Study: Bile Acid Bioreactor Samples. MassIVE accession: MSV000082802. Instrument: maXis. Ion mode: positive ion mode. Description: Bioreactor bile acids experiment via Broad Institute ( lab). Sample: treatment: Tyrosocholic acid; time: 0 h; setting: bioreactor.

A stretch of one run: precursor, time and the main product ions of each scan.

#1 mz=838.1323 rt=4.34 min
#1 245.113,999
#2 653.364,229
#3 583.325,116
#4 827.434,108
#5 246.118,70
#6 584.322,67
#7 638.354,56
#8 455.272,46
#9 373.173,41
#10 342.187,38

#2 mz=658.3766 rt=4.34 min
#1 245.114,999
#2 344.179,200
#3 296.202,184
#4 583.321,178
#5 584.324,133
#6 227.099,108
#7 395.266,106
#8 211.148,86
#9 456.262,75
#10 199.106,70

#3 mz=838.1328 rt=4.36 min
#1 245.113,999
#2 583.326,265
#3 653.365,243
#4 246.119,118
#5 654.357,93
#6 827.438,89
#7 584.327,67
#8 453.241,51
#9 373.172,47
#10 636.341,47

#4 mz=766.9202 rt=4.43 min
#1 344.181,999
#2 508.276,803
#3 409.208,577
#4 607.344,479
#5 583.327,271
#6 509.282,251
#7 608.343,226
#8 381.217,166
#9 345.186,161
#10 584.332,138

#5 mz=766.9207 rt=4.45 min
#1 344.181,999
#2 508.277,744
#3 607.342,602
#4 583.325,449
#5 409.210,346
#6 608.348,284
#7 227.103,196
#8 509.278,181
#9 584.322,154
#10 345.181,124

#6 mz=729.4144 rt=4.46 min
#1 344.183,999
#2 583.328,444
#3 228.135,362
#4 455.265,247
#5 584.322,201
#6 227.100,196
#7 345.188,175
#8 200.136,157
#9 245.117,136
#10 120.081,106

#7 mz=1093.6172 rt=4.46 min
#1 344.182,999
#2 926.491,354
#3 472.244,181
#4 345.181,155
#5 927.497,124
#6 227.101,87
#7 1026.569,76
#8 1025.565,72
#9 928.515,64
#10 1093.611,62

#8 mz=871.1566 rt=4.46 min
#1 344.182,999
#2 653.363,549
#3 227.101,193
#4 244.125,166
#5 583.328,159
#6 345.186,129
#7 247.127,128
#8 453.248,116
#9 326.207,96
#10 584.323,89

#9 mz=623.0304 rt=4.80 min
#1 540.006,999
#2 623.032,990
#3 477.990,451
#4 558.018,317
#5 393.970,247
#6 475.993,245
#7 455.989,201
#8 415.974,130
#9 541.008,121
#10 413.978,114

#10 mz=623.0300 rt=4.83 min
#1 623.031,999
#2 540.006,965
#3 477.988,386
#4 558.016,273
#5 475.993,250
#6 455.985,225
#7 393.971,217
#8 413.976,143
#9 415.972,141
#10 541.008,112

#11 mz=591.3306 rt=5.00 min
#1 518.325,999
#2 536.337,576
#3 519.332,488
#4 182.081,372
#5 337.253,347
#6 537.344,162
#7 572.360,149
#8 338.255,149
#9 554.344,146
#10 520.336,126

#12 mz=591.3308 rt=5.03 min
#1 518.326,999
#2 519.331,369
#3 536.336,342
#4 182.081,292
#5 337.253,290
#6 537.340,134
#7 554.349,116
#8 338.248,99
#9 183.082,80
#10 520.335,79

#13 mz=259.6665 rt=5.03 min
#1 136.076,999
#2 91.055,256
#3 119.048,235
#4 145.103,219
#5 185.132,202
#6 181.099,159
#7 253.196,159
#8 157.095,134
#9 137.080,124
#10 209.129,116

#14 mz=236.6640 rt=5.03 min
#1 178.123,999
#2 136.111,174
#3 179.124,88
#4 121.087,75
#5 137.093,53
#6 148.070,49
#7 108.080,44
#8 109.068,31
#9 135.103,27
#10 136.078,27

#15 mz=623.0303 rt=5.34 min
#1 540.008,999
#2 623.031,938
#3 477.989,476
#4 558.016,348
#5 455.986,242
#6 475.995,205
#7 393.971,198
#8 415.974,159
#9 541.008,149
#10 413.977,147

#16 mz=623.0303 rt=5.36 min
#1 623.032,999
#2 540.007,899
#3 477.989,382
#4 558.019,315
#5 475.995,224
#6 393.970,163
#7 455.991,162
#8 413.980,147
#9 415.973,114
#10 331.954,83

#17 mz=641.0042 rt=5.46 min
#1 602.031,999
#2 603.028,336
#3 463.892,299
#4 492.198,299
#5 519.210,299
#6 579.240,290
#7 530.987,266

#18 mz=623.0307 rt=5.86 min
#1 540.007,999
#2 623.035,939
#3 477.990,403
#4 558.016,296
#5 393.972,260
#6 475.995,229
#7 455.986,187
#8 415.969,141
#9 413.975,123
#10 541.007,106

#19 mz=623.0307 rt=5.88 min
#1 540.006,999
#2 623.031,842
#3 477.989,402
#4 558.016,302
#5 455.987,186
#6 475.992,186
#7 393.971,173
#8 413.978,124
#9 415.971,109
#10 331.954,96

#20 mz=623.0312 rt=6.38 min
#1 623.030,999
#2 540.006,998
#3 477.989,396
#4 558.018,289
#5 455.986,187
#6 475.995,187
#7 393.970,160
#8 415.974,134
#9 413.976,105
#10 541.010,101

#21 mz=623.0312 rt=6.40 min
#1 623.034,999
#2 540.007,941
#3 477.990,376
#4 558.015,363
#5 393.968,252
#6 475.993,177
#7 455.986,173
#8 415.975,133
#9 331.953,117
#10 413.977,115

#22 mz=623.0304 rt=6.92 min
#1 623.031,999
#2 540.007,992
#3 477.990,386
#4 558.017,251
#5 475.994,207
#6 455.988,190
#7 393.969,174
#8 415.975,156
#9 413.977,123
#10 541.008,110

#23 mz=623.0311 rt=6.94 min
#1 540.005,999
#2 623.032,949
#3 477.989,427
#4 558.017,309
#5 393.971,204
#6 475.991,184
#7 455.984,166
#8 413.976,136
#9 415.972,130
#10 351.961,118

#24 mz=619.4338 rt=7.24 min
#1 540.008,999
#2 558.016,281
#3 477.990,258
#4 475.994,245
#5 393.971,223
#6 455.987,194
#7 415.973,169
#8 331.955,146
#9 353.961,73
#10 289.946,66

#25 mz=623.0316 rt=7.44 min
#1 540.006,999
#2 623.033,922
#3 477.987,466
#4 558.018,327
#5 475.992,205
#6 393.973,201
#7 455.987,159
#8 541.006,154
#9 415.973,136
#10 413.976,118

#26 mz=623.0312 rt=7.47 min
#1 540.007,999
#2 623.031,952
#3 477.989,405
#4 558.020,273
#5 475.994,267
#6 393.970,213
#7 455.989,194
#8 541.008,145
#9 415.971,142
#10 413.978,129

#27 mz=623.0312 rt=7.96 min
#1 540.007,999
#2 623.031,986
#3 477.990,453
#4 558.016,270
#5 393.970,209
#6 413.976,199
#7 475.991,170
#8 455.988,158
#9 331.955,126
#10 415.972,108

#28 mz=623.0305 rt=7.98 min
#1 540.006,999
#2 623.031,949
#3 477.990,366
#4 558.015,324
#5 475.998,261
#6 393.970,238
#7 455.989,208
#8 415.972,161
#9 413.978,152
#10 541.014,134

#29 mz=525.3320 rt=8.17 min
#1 283.264,999
#2 525.335,497
#3 284.268,253
#4 133.084,80
#5 115.077,68
#6 387.210,61
#7 422.238,61
#8 188.980,58
#9 285.267,55
#10 428.239,55

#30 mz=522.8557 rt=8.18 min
#1 283.262,999
#2 284.268,353
#3 258.068,56
#4 421.244,50
#5 133.082,49
#6 221.145,49
#7 233.006,47
#8 342.193,46

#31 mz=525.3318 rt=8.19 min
#1 525.333,999
#2 283.263,371
#3 284.265,126
#4 133.094,35
#5 109.102,35
#6 178.114,33
#7 188.101,31
#8 285.269,28
#9 203.020,26
#10 165.067,25

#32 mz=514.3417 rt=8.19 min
#1 283.263,999
#2 284.265,152
#3 133.086,64
#4 185.066,58
#5 208.995,53
#6 219.077,47
#7 331.176,47
#8 444.280,44
#9 109.098,42

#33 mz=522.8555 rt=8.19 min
#1 283.263,999
#2 284.266,181
#3 133.088,82
#4 222.146,48
#5 144.078,47
#6 480.243,46
#7 520.244,45
#8 327.303,42
#9 459.260,42
#10 111.120,38

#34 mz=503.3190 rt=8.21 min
#1 503.320,999
#2 283.265,629
#3 284.267,207
#4 133.085,57
#5 285.269,48
#6 89.059,34
#7 174.128,19
#8 136.051,18
#9 261.976,18
#10 501.381,18

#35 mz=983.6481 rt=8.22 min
#1 983.647,999
#2 283.266,92
#3 284.264,71
#4 979.688,47
#5 299.025,42
#6 467.084,39

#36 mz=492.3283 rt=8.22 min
#1 283.263,999
#2 284.269,170
#3 377.213,68
#4 399.240,66
#5 133.084,61
#6 286.283,50
#7 255.141,46
#8 436.178,44
#9 371.368,44
#10 176.101,42

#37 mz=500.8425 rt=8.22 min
#1 283.262,999
#2 284.266,165
#3 144.072,46
#4 133.083,44
#5 492.822,38
#6 309.145,34

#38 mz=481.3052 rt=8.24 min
#1 283.261,999
#2 481.312,335
#3 284.267,112
#4 133.084,103
#5 89.060,59
#6 109.101,37
#7 96.091,35
#8 194.014,35
#9 197.100,33
#10 90.974,31

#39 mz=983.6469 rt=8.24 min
#1 983.645,999
#2 283.264,350
#3 327.291,65
#4 161.113,56
#5 787.031,52
#6 123.080,49
#7 285.271,49
#8 302.884,47
#9 549.204,45

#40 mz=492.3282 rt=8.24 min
#1 283.264,999
#2 284.265,120
#3 199.098,39
#4 285.266,39
#5 377.222,37
#6 176.064,36
#7 158.962,35
#8 375.190,32
#9 289.163,29

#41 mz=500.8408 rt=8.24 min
#1 283.264,999
#2 284.267,176
#3 288.895,61
#4 210.106,57
#5 455.328,55
#6 374.882,51
#7 433.291,49
#8 137.132,48

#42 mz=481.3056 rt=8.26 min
#1 481.308,999
#2 283.263,317
#3 284.268,53
#4 285.270,22
#5 133.085,15
#6 353.258,13
#7 164.929,11
#8 89.059,10
#9 342.280,10
#10 427.258,10

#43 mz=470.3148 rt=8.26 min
#1 283.263,999
#2 284.263,127
#3 96.090,41
#4 134.016,35
#5 151.147,34
#6 377.212,32
#7 127.150,31
#8 333.186,30

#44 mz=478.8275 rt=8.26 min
#1 283.262,999
#2 284.263,128
#3 364.176,76
#4 177.111,59
#5 109.103,57
#6 363.171,50
#7 125.130,43
#8 149.126,41
#9 141.164,39
#10 133.080,39

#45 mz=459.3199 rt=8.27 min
#1 283.261,999
#2 284.264,201
#3 133.094,84
#4 457.351,71
#5 95.085,54
#6 99.107,42
#7 285.262,35
#8 87.041,32
#9 284.019,32
#10 173.115,31

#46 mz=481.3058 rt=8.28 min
#1 481.305,999
#2 283.263,527
#3 284.266,94
#4 133.088,46
#5 122.066,19
#6 368.231,19
#7 188.103,15
#8 478.303,15
#9 95.090,14
#10 199.088,13

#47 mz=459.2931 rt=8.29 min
#1 283.264,999
#2 459.297,844
#3 284.266,273
#4 133.088,217
#5 457.345,94
#6 177.111,56
#7 200.130,43
#8 387.239,35

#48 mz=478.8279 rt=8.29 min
#1 283.265,999
#2 284.273,194
#3 177.107,91
#4 133.086,79
#5 89.058,72
#6 203.147,53

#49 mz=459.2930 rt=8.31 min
#1 459.293,999
#2 283.263,530
#3 457.353,160
#4 284.259,45
#5 178.085,22

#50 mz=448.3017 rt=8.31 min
#1 283.263,999
#2 284.263,146
#3 137.125,63
#4 239.240,62
#5 97.098,48
#6 109.101,44
#7 285.266,41
#8 446.346,36

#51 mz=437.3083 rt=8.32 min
#1 283.265,999
#2 133.086,187
#3 284.265,148
#4 109.102,86
#5 89.056,84
#6 136.131,48
#7 149.013,48

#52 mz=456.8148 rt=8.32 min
#1 283.263,999
#2 284.266,192
#3 239.233,85
#4 210.116,73

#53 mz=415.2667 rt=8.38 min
#1 283.263,999
#2 413.329,623
#3 172.061,473
#4 284.264,302
#5 284.181,205
#6 413.115,205
#7 83.085,187
#8 412.754,179

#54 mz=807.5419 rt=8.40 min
#1 807.543,999
#2 283.263,7

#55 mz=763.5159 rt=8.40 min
#1 763.518,999
#2 283.262,6

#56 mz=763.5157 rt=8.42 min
#1 763.517,999
#2 284.264,5

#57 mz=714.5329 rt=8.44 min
#1 283.263,999
#2 284.265,144
#3 177.111,39
#4 133.084,36
#5 285.271,30
#6 327.281,20
#7 89.063,18
#8 239.244,13
#9 415.343,12
#10 286.272,11

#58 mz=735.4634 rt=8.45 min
#1 735.465,999
#2 733.462,168
#3 328.101,41
#4 216.918,39
#5 507.980,39
#6 283.267,35
#7 537.929,35
#8 164.010,33

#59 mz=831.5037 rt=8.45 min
#1 283.265,999
#2 763.518,371
#3 764.536,273
#4 284.265,189
#5 719.486,104
#6 765.521,99
#7 285.266,90
#8 133.086,69
#9 135.094,66
#10 556.233,63

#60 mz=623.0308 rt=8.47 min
#1 623.031,999
#2 540.006,720
#3 558.015,324
#4 477.987,290
#5 393.969,191
#6 475.990,158
#7 455.987,154
#8 413.979,143
#9 351.959,86
#10 415.974,80

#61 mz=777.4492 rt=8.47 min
#1 719.496,999
#2 720.491,296
#3 721.485,64
#4 354.001,52
#5 600.861,47
#6 216.925,46

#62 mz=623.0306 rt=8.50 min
#1 623.031,999
#2 540.006,942
#3 477.989,324
#4 558.015,191
#5 455.988,171
#6 475.992,160
#7 415.977,150
#8 393.971,149
#9 413.980,148
#10 541.012,121

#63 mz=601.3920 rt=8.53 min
#1 601.392,999
#2 363.176,132
#3 228.059,51
#4 154.120,47

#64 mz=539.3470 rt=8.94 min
#1 539.348,999
#2 311.294,237
#3 312.301,126
#4 200.954,30
#5 259.052,20
#6 177.116,19
#7 166.097,19
#8 309.270,16
#9 229.014,16
#10 205.980,14

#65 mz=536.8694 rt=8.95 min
#1 311.294,999
#2 312.296,248
#3 177.113,114
#4 190.984,89
#5 311.206,84
#6 535.341,84
#7 378.815,75
#8 377.217,72
#9 141.128,69
#10 283.165,68

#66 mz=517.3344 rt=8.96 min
#1 517.333,999
#2 311.295,328
#3 312.299,68
#4 133.085,42
#5 381.299,27
#6 89.060,21
#7 95.087,13
#8 177.119,12
#9 259.111,12
#10 247.046,12

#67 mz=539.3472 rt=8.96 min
#1 539.345,999
#2 311.296,384
#3 312.295,104
#4 177.112,73
#5 239.141,63
#6 160.095,54
#7 178.108,54
#8 461.811,52
#9 500.332,49
#10 269.097,46

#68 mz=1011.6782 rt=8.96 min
#1 1011.677,999
#2 311.287,63
#3 381.294,53

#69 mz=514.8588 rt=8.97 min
#1 311.295,999
#2 312.300,238
#3 179.070,69
#4 176.065,66
#5 137.134,64
#6 341.177,61
#7 176.098,59

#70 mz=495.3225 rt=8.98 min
#1 311.295,999
#2 495.322,595
#3 312.296,292
#4 133.087,98
#5 184.959,70
#6 89.060,59
#7 96.087,58
#8 313.285,58
#9 177.105,53
#10 310.288,53

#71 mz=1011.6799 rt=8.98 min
#1 1011.684,999
#2 381.294,38
#3 659.809,35
#4 567.318,31

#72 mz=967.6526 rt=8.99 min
#1 967.651,999
#2 312.294,46

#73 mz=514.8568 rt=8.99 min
#1 311.295,999
#2 312.301,234
#3 176.072,87
#4 177.021,61
#5 437.247,56
#6 213.070,54
#7 267.174,50

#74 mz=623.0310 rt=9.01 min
#1 623.034,999
#2 540.007,968
#3 477.990,369
#4 558.020,231
#5 393.972,226
#6 455.984,193
#7 475.993,182
#8 541.016,170
#9 415.972,143
#10 413.974,92

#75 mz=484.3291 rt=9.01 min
#1 311.294,999
#2 312.296,244
#3 221.138,68
#4 158.963,66
#5 149.135,58
#6 96.090,48

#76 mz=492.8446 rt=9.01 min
#1 311.295,999
#2 312.294,160
#3 81.072,64
#4 186.942,60
#5 313.303,54
#6 158.964,47
#7 377.221,41

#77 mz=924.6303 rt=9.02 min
#1 924.634,999
#2 921.997,58
#3 311.289,57
#4 135.000,45
#5 156.967,40
#6 158.967,40
#7 313.309,38

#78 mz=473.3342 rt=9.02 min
#1 311.296,999
#2 133.086,150
#3 312.296,106
#4 470.345,83
#5 307.107,57
#6 393.421,53
#7 200.947,51
#8 200.985,51
#9 238.911,51
#10 380.169,51

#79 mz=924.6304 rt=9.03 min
#1 924.630,999
#2 922.020,23
#3 311.290,12

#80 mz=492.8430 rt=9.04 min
#1 311.295,999
#2 312.300,489
#3 243.656,106
#4 212.044,90

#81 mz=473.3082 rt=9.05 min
#1 473.311,999
#2 311.295,614
#3 312.303,181
#4 133.085,108
#5 313.303,53
#6 100.019,37
#7 470.350,35
#8 164.152,34
#9 131.069,33
#10 441.280,33

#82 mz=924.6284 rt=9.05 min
#1 924.631,999
#2 922.013,11
#3 313.304,9

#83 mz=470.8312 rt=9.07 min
#1 311.295,999
#2 312.300,362
#3 109.100,187
#4 265.164,114
#5 151.153,111
#6 469.277,100
#7 120.983,91

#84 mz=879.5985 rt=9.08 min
#1 879.601,999
#2 311.293,5

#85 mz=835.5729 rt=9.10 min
#1 835.575,999
#2 311.295,8

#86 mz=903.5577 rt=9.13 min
#1 311.293,999
#2 835.577,921
#3 836.572,393
#4 312.298,281
#5 133.086,114
#6 837.577,86
#7 443.371,81
#8 178.117,78
#9 177.116,73
#10 219.120,58

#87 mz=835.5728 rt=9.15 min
#1 835.574,999
#2 311.294,6

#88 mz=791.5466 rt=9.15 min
#1 791.548,999

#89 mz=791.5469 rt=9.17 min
#1 791.548,999

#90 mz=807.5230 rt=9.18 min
#1 807.521,999
#2 747.521,207
#3 748.523,62
#4 311.294,48
#5 748.569,47
#6 566.133,37
#7 805.465,37
#8 749.528,36

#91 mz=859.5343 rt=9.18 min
#1 311.294,999
#2 791.544,513
#3 312.301,275
#4 792.555,240
#5 355.326,97
#6 177.112,86
#7 793.558,50
#8 221.138,42
#9 133.083,38
#10 309.136,35

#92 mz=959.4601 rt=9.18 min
#1 791.545,999
#2 792.551,381
#3 793.557,212
#4 835.572,61
#5 794.560,57
#6 288.941,41

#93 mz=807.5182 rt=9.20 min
#1 747.522,999
#2 748.529,465
#3 807.525,456
#4 749.520,92
#5 805.470,55
#6 143.096,33
#7 311.289,32

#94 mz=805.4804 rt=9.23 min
#1 747.528,999
#2 748.534,549
#3 749.525,134
#4 805.492,65
#5 803.461,62
#6 300.814,60
#7 747.026,54

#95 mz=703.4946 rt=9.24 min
#1 703.496,999
#2 703.992,6

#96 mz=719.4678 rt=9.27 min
#1 719.474,999
#2 659.469,901
#3 660.477,304
#4 577.529,138
#5 117.090,89
#6 265.258,82
#7 214.161,77
#8 717.475,63
#9 376.984,59
#10 590.239,55

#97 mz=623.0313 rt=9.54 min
#1 540.007,999
#2 623.033,938
#3 477.991,407
#4 558.019,314
#5 393.972,205
#6 475.994,183
#7 455.989,161
#8 415.974,146
#9 331.954,129
#10 413.979,108

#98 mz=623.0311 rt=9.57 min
#1 540.006,999
#2 623.033,989
#3 477.991,363
#4 558.019,253
#5 475.995,233
#6 393.970,219
#7 455.988,172
#8 413.974,151
#9 541.008,132
#10 415.972,125

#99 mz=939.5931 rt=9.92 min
#1 939.595,999

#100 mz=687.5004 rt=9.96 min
#1 687.502,999
#2 343.922,43
#3 195.005,42
#4 343.185,42
#5 190.901,35
#6 485.023,34
#7 285.000,33
